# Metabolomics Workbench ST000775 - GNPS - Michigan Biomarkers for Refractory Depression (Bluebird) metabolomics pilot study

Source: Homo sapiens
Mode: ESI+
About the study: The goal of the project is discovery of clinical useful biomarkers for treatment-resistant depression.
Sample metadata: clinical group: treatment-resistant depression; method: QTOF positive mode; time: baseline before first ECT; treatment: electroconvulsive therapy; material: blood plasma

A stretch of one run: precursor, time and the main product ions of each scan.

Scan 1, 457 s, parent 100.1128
strong (>30%): 55.058 83.088 100.114
weak (<5%): 53.042

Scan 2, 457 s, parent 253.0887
strong (>30%): 59.064 116.969 195.036
medium (5-30%): 134.980 253.089
weak (<5%): 88.938 114.953 152.989

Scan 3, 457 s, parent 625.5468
strong (>30%): 625.548
medium (5-30%): 59.063 195.038 237.080 311.264 327.254 339.286 339.309 408.306 492.414 520.446
weak (<5%): 325.250 575.493 590.508

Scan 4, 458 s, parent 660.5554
strong (>30%): 339.288 643.526 660.550
medium (5-30%): 287.235 313.272 337.271 361.270 363.288 625.513
weak (<5%): 203.181 269.224 271.243 387.285 642.520

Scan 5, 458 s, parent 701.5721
strong (>30%): 701.576
medium (5-30%): 59.063 184.075 684.527
weak (<5%): 429.375 430.365 445.298 581.551 603.510 616.491 639.490 666.562

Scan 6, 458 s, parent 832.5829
strong (>30%): 774.631 832.579
medium (5-30%): 184.072 649.510 773.508
weak (<5%): 185.079 670.633 773.633

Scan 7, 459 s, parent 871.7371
strong (>30%): 813.651
medium (5-30%): 184.074 871.725
weak (<5%): 812.560 812.622

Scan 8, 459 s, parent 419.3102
strong (>30%): 419.308
medium (5-30%): 149.022 162.946 262.251 314.990 384.314 410.293 410.312
weak (<5%): 85.103 118.919 136.934 299.013 314.969 389.763

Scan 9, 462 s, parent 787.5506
strong (>30%): 184.074
medium (5-30%): 125.000 184.963 769.653 785.140
weak (<5%): 86.098

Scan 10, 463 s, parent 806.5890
strong (>30%): 184.073 748.616
medium (5-30%): 586.587 604.596 665.574 777.116
weak (<5%): 386.279 389.313 665.592 777.591 787.667

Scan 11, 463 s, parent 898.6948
strong (>30%): 840.644
medium (5-30%): 184.072
weak (<5%): 799.661 838.599 839.593

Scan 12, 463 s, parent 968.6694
strong (>30%): 774.629 968.668
medium (5-30%): 184.075 908.632
weak (<5%): 604.624 813.666 965.671

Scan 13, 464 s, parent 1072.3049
strong (>30%): 1072.302
medium (5-30%): 355.067 371.101 429.088 445.116 1037.249
weak (<5%): 281.052 297.082 299.059 341.018 503.117 519.139 577.110 577.136

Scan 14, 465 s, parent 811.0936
strong (>30%): 184.073 627.582 751.569
medium (5-30%): 626.583 628.591 750.573 752.580 787.664
weak (<5%): 587.592 652.594 776.605 808.585

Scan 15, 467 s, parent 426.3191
strong (>30%): 426.317
medium (5-30%): 162.947 264.268 417.311
weak (<5%): 86.100 104.103 118.921 135.921 184.071 222.021 240.024 404.327 409.281 415.959

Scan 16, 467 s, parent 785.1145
strong (>30%): 184.074
medium (5-30%): 185.075 339.290 782.580
weak (<5%): 124.999 392.286 601.516 627.590 644.613 755.094 756.533 760.574 783.042

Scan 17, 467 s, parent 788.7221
strong (>30%): 184.074 185.077
medium (5-30%): 125.001 770.659 786.136
weak (<5%): 86.099 184.963

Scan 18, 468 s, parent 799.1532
strong (>30%): 184.074 787.662 788.661
medium (5-30%): 217.020 411.048 626.586 627.590 750.551 750.583 751.580 799.154
weak (<5%): 605.067 657.577 789.665

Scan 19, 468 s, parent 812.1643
strong (>30%): 184.074 787.664 788.664 809.644 810.642 812.161
medium (5-30%): 626.580 627.578 652.599 750.570 751.577 752.582 776.589 777.596

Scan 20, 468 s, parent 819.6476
strong (>30%): 819.655
medium (5-30%): 184.074 761.580
weak (<5%): 185.075 586.596 604.596 612.601 630.622 636.632 760.603 766.529 790.109 792.561 802.664

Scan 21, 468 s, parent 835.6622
strong (>30%): 835.660
medium (5-30%): 652.598 776.589
weak (<5%): 832.990

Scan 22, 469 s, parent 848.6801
strong (>30%): 184.074 790.631
weak (<5%): 652.602 789.662

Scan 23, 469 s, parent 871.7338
strong (>30%): 813.679
medium (5-30%): 184.074 871.732

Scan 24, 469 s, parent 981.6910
strong (>30%): 787.664
medium (5-30%): 184.074 981.688

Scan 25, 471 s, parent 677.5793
strong (>30%): 677.577
medium (5-30%): 59.063 579.535
weak (<5%): 382.305 397.309 617.151 617.177 617.209 642.507 660.546 675.396

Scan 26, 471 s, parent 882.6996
strong (>30%): 824.649
medium (5-30%): 184.074 882.697

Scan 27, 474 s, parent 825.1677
strong (>30%): 184.074 813.678 814.681
medium (5-30%): 185.076 652.597 653.606 776.586 777.596 815.678 825.161
weak (<5%): 765.607 766.561

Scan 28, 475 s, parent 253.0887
strong (>30%): 59.064 116.969 195.036
medium (5-30%): 134.979 253.090
weak (<5%): 88.938 114.954 152.989

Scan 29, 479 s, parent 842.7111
strong (>30%): 184.074 784.575
medium (5-30%): 604.598 766.652 783.579 824.688
weak (<5%): 59.064 662.641 784.658 835.673 839.984

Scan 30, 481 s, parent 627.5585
strong (>30%): 353.269 354.273 382.305 384.315 522.461
medium (5-30%): 59.062 327.252 328.253 355.284 356.286 381.302 383.317 440.371 494.426

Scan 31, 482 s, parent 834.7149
strong (>30%): 184.073
medium (5-30%): 185.076 693.619 775.525
weak (<5%): 629.546 651.513 651.543 651.596 693.592 774.542 775.581 817.698 831.914 832.031

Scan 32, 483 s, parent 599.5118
strong (>30%): 599.508
medium (5-30%): 59.063 313.278 325.277 326.274 564.490 564.516 590.870
weak (<5%): 237.255 264.263 314.289 325.298 369.350 582.263

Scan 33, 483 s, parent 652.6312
strong (>30%): 381.300 652.627
medium (5-30%): 59.063 337.273 355.282 355.316 409.330 435.346 463.376 491.412 547.470 617.545 634.612
weak (<5%): 353.270

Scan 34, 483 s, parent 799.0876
strong (>30%): 184.071 217.018 411.047
medium (5-30%): 587.052 605.067 605.089 780.661 799.089
weak (<5%): 205.115 393.021 465.361 605.045 617.484

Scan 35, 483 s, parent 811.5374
strong (>30%): 217.018 617.508 631.618 793.669
medium (5-30%): 184.074 262.253 263.259 613.606 752.591
weak (<5%): 264.271 265.273 628.582 630.613 649.629

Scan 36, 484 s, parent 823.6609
strong (>30%): 823.660
medium (5-30%): 640.598 764.590
weak (<5%): 821.021

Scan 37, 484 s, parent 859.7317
strong (>30%): 801.680
medium (5-30%): 184.073 859.726
weak (<5%): 640.596 764.589

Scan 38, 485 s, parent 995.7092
strong (>30%): 801.679
medium (5-30%): 184.073 995.703

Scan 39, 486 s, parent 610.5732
strong (>30%): 59.064 313.272 337.277 575.504
medium (5-30%): 266.995 281.051 311.248 339.289 355.074 416.210 552.577 593.452 593.504 593.521

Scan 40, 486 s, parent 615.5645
strong (>30%): 580.526 615.559
medium (5-30%): 313.274 314.277 315.279 316.283 340.292 341.294 342.297 578.526 598.539
weak (<5%): 339.288 579.525

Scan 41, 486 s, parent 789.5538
strong (>30%): 184.074 195.037
medium (5-30%): 116.969 185.075 789.546
weak (<5%): 186.080

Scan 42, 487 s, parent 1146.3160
strong (>30%): 1146.317
medium (5-30%): 355.070 371.100 429.086 445.119 1111.287
weak (<5%): 281.053 341.017 503.105 519.135 551.636 577.124 835.644 1111.227

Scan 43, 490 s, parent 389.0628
strong (>30%): 195.037
medium (5-30%): 116.969 134.978 371.056
weak (<5%): 389.067

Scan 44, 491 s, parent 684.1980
strong (>30%): 684.199
medium (5-30%): 341.018 355.068 429.088
weak (<5%): 147.066 207.034 221.084 223.065 267.000 281.052 295.103 359.028 400.985 445.124

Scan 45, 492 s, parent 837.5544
strong (>30%): 643.522 654.613 778.606
medium (5-30%): 217.018 837.555
weak (<5%): 834.989

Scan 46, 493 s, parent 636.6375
strong (>30%): 636.639
medium (5-30%): 59.063 264.269 337.271 339.287 601.519 618.613
weak (<5%): 245.223 282.276 578.592 601.547 619.501 619.537 634.534

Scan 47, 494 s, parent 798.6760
strong (>30%): 618.615 780.666 798.673
medium (5-30%): 264.268 600.602 636.626
weak (<5%): 250.252 282.279 411.046 602.620

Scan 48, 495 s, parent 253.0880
strong (>30%): 59.064 116.969 195.037
medium (5-30%): 134.980 253.089
weak (<5%): 88.939 114.955 152.990

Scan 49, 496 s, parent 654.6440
strong (>30%): 637.297 654.647
medium (5-30%): 59.064 184.076 311.298 340.282 341.121 581.273 596.395 637.330 637.530
weak (<5%): 59.074 581.232 581.251

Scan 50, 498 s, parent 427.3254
strong (>30%): 427.325
medium (5-30%): 162.946 222.021 264.268 418.321
weak (<5%): 180.959 184.073 232.983 233.000 262.982 295.205 376.401 406.327 418.823

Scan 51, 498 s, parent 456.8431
strong (>30%): 396.983 418.321 427.327 427.831
medium (5-30%): 162.945 222.019 232.977 264.267 264.282 292.995 314.984 397.014
weak (<5%): 418.832 426.826

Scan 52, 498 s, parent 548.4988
strong (>30%): 149.060 419.353 475.410
medium (5-30%): 107.050 163.112 167.069 205.118 531.475
weak (<5%): 219.170 531.458

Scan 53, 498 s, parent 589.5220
strong (>30%): 59.063 370.356 589.527
medium (5-30%): 369.351 395.079 572.475
weak (<5%): 123.115 135.116 227.147 425.147 427.002

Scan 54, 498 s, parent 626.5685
strong (>30%): 591.528
medium (5-30%): 313.274 327.289 339.287 341.302 609.539 626.570
weak (<5%): 296.299 325.275 353.305

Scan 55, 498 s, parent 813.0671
strong (>30%): 184.073 794.675
medium (5-30%): 264.266 278.286 614.612 632.628 632.665 650.661 751.572 787.667 794.701 809.574 809.641 810.626

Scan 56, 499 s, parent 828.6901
strong (>30%): 810.676 828.683
medium (5-30%): 184.073 264.267 630.611 648.619
weak (<5%): 252.269 618.618 632.632 666.641 815.688 816.704 817.711 818.693

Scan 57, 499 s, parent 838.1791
strong (>30%): 654.610 655.616 778.601 779.605
medium (5-30%): 838.176
weak (<5%): 146.980 835.984

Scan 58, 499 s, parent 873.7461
strong (>30%): 815.693
medium (5-30%): 184.074 873.745

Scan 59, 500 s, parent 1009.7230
strong (>30%): 815.696
medium (5-30%): 184.074 1009.719

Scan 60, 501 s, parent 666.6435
strong (>30%): 666.640
medium (5-30%): 59.063 337.273 369.341 631.561 648.627
weak (<5%): 263.244 369.297 407.315 561.486 590.590 607.563 630.614 649.558

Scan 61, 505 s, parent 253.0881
strong (>30%): 59.064 116.969 195.037
medium (5-30%): 134.979 253.088
weak (<5%): 88.938 114.953 152.989

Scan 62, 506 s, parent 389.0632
strong (>30%): 195.036
medium (5-30%): 116.969 371.054 389.065
weak (<5%): 134.979

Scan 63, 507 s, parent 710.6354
strong (>30%): 100.114 413.306 611.599 675.542 692.646 693.534
medium (5-30%): 280.259 367.304 369.344 395.289 593.592 605.612 674.643 692.668

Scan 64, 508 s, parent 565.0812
strong (>30%): 371.054
medium (5-30%): 195.035 329.007 565.080
weak (<5%): 116.970 268.950 310.997 353.041

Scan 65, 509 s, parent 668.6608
strong (>30%): 668.655
medium (5-30%): 59.063 441.986 605.600 650.642
weak (<5%): 264.271 369.345 474.325 474.427 605.644 623.600 623.621 623.631 656.603

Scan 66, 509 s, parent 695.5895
strong (>30%): 580.534 695.586
medium (5-30%): 59.063
weak (<5%): 579.527

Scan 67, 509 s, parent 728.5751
strong (>30%): 646.536 646.577 666.572
medium (5-30%): 369.356 383.315 455.320 534.260 551.493 645.513 668.467 668.523 670.597 670.616 711.528

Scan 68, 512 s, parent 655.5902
strong (>30%): 381.300 382.303 383.315 384.320 550.487 637.632
medium (5-30%): 264.268 282.276 355.282 356.288 409.328 410.338 549.474 549.506

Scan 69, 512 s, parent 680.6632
strong (>30%): 680.658
medium (5-30%): 59.064 381.299 383.314 407.315 409.331 491.409 547.472 575.500 604.604 607.388 663.448
weak (<5%): 435.346 551.328

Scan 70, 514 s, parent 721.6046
strong (>30%): 604.599 721.607
medium (5-30%): 59.063 622.615
weak (<5%): 236.238 264.268 282.277 369.347 451.226 574.580 580.534 586.593 622.659 661.507

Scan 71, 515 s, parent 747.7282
strong (>30%): 630.614
medium (5-30%): 264.270 612.611 648.626 747.737
weak (<5%): 59.063 282.278 369.355 430.337 431.331 600.608 646.557 687.596 730.566

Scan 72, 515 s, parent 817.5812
strong (>30%): 184.074 195.035
medium (5-30%): 185.076 186.077 196.039
weak (<5%): 116.968 125.000 759.555 759.596

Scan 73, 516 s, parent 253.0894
strong (>30%): 59.063 116.969 195.036
medium (5-30%): 134.978 253.090
weak (<5%): 88.937 114.953 152.989

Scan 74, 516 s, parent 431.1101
strong (>30%): 195.036 237.083
medium (5-30%): 116.969 431.112
weak (<5%): 134.979

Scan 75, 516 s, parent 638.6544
strong (>30%): 339.286 603.529 620.619 621.300 638.647
medium (5-30%): 59.065 278.288 279.291 337.265 365.299 509.179 620.592 620.654 621.331

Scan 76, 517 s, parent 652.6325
strong (>30%): 634.635 652.636
medium (5-30%): 59.063 133.091 264.261 339.287 353.306 607.623 617.550 617.571 635.559
weak (<5%): 262.246 370.333 589.624

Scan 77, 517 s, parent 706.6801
strong (>30%): 706.675
medium (5-30%): 59.063 407.314 409.330 435.342 573.486 601.515 607.614
weak (<5%): 411.343 489.393 517.425 519.428 589.613 630.611

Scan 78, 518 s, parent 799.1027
strong (>30%): 217.018 411.046 605.071
medium (5-30%): 587.057 799.096
weak (<5%): 59.063 393.032 781.083

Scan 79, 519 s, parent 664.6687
strong (>30%): 664.668
medium (5-30%): 59.063 646.638
weak (<5%): 267.288 278.280 279.285 280.293 369.351 496.262 606.617 628.630 647.548 647.656 662.531

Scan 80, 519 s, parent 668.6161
strong (>30%): 339.288 369.334 633.575 668.609
medium (5-30%): 409.332 563.501 650.645 651.590
weak (<5%): 370.338 383.315 395.314 397.332 451.376 632.625

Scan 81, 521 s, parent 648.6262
strong (>30%): 262.253 630.614 648.624
medium (5-30%): 264.268 280.262 612.604
weak (<5%): 250.251 600.606

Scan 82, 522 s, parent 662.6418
strong (>30%): 278.284 644.630
medium (5-30%): 264.268 626.624 662.640
weak (<5%): 266.282 296.294 614.618

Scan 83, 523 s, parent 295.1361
strong (>30%): 116.969 195.036 237.083
medium (5-30%): 134.980 196.040
weak (<5%): 152.989

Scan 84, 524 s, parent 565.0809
strong (>30%): 371.054
medium (5-30%): 195.036 329.006 565.081
weak (<5%): 116.969 268.949 310.996 353.042

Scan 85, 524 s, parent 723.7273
strong (>30%): 618.616
medium (5-30%): 264.269 369.354 370.355 600.591 600.615 606.610 624.629 636.620
weak (<5%): 282.275 302.224 608.555 688.592 706.487

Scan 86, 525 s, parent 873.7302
strong (>30%): 873.720
medium (5-30%): 195.036 237.083
weak (<5%): 59.063 116.971 184.075 238.086 600.520 658.590 661.564 838.700 856.650 856.717 870.934

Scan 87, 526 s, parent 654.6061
strong (>30%): 619.559 654.615
medium (5-30%): 264.276 313.277 339.285 339.307 341.306 353.307 355.323 381.286 409.327 549.505 637.294 637.326

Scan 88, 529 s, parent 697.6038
strong (>30%): 369.352 370.353 697.602
medium (5-30%): 59.063 293.212 294.214 311.220 312.223 680.566
weak (<5%): 147.117 161.133 243.212 287.278 582.548

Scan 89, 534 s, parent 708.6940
strong (>30%): 409.329 411.346 437.361 491.407 519.439 708.690
medium (5-30%): 59.063 463.377 465.395 493.421 521.456 547.467 575.503
weak (<5%): 691.580

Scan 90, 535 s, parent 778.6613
strong (>30%): 743.614 778.654
medium (5-30%): 221.048 473.332 491.340 547.468 575.495 761.622
weak (<5%): 193.016 209.011 237.043 519.440 725.606 731.573

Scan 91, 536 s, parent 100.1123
strong (>30%): 55.058 83.088 100.114
weak (<5%): 53.042 59.066
